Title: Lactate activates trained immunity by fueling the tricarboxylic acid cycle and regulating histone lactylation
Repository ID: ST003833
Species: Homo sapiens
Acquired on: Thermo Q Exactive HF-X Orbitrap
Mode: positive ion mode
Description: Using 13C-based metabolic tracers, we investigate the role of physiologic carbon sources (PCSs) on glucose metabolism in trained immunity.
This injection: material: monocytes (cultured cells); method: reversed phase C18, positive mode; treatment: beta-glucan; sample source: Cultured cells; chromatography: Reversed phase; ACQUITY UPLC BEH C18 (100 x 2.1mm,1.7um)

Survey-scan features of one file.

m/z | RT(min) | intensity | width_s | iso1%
880.439 | 7.24 | 1.0e4 | 5 | 141
740.906 | 7.24 | 7.3e3 | 3 | 77
773.911 | 7.24 | 6.7e3 | 6 | 91
899.458 | 7.25 | 7.6e3 | 6 | -
814.602 | 7.25 | 7.5e3 | 14 | -
994.956 | 7.26 | 1.1e4 | 5 | -
901.733 | 7.26 | 9.8e3 | 14 | -
960.518 | 7.26 | 7.9e3 | 4 | -
774.163 | 7.26 | 6.6e3 | 10 | -
965.854 | 7.27 | 8.1e3 | 3 | -
849.188 | 7.27 | 1.1e4 | 5 | -
1040.307 | 7.27 | 8.9e3 | 6 | -
994.733 | 7.28 | 1.2e4 | 8 | -
881.442 | 7.28 | 1.2e4 | 3 | -
708.335 | 7.28 | 1.1e4 | 13 | -
881.191 | 7.28 | 1.1e4 | 6 | -
784.584 | 7.28 | 9.6e3 | 41 | -
994.621 | 7.28 | 9.1e3 | 17 | -
769.150 | 7.28 | 9.0e3 | 7 | -
905.470 | 7.28 | 8.9e3 | 8 | -
791.576 | 7.28 | 8.9e3 | 25 | -
970.430 | 7.28 | 8.8e3 | 2 | -
812.190 | 7.28 | 8.3e3 | 11 | 82
647.853 | 7.28 | 8.1e3 | 20 | -
970.500 | 7.28 | 8.0e3 | 4 | 82
668.296 | 7.28 | 6.7e3 | 16 | -
901.867 | 7.29 | 7.1e3 | 9 | -
873.471 | 7.30 | 7.8e3 | 10 | 66
1040.461 | 7.30 | 7.6e3 | 5 | -
650.312 | 7.30 | 1.4e4 | 4 | -
778.410 | 7.30 | 1.3e4 | 6 | -
714.718 | 7.30 | 1.1e4 | 6 | 80
777.021 | 7.30 | 1.1e4 | 17 | -
738.342 | 7.30 | 1.0e4 | 4 | -
905.735 | 7.30 | 1.0e4 | 5 | -
661.153 | 7.30 | 9.8e3 | 6 | -
1018.528 | 7.30 | 9.1e3 | 23 | -
994.359 | 7.30 | 8.4e3 | 5 | -
995.509 | 7.30 | 8.3e3 | 5 | -
770.559 | 7.30 | 7.9e3 | 20 | -
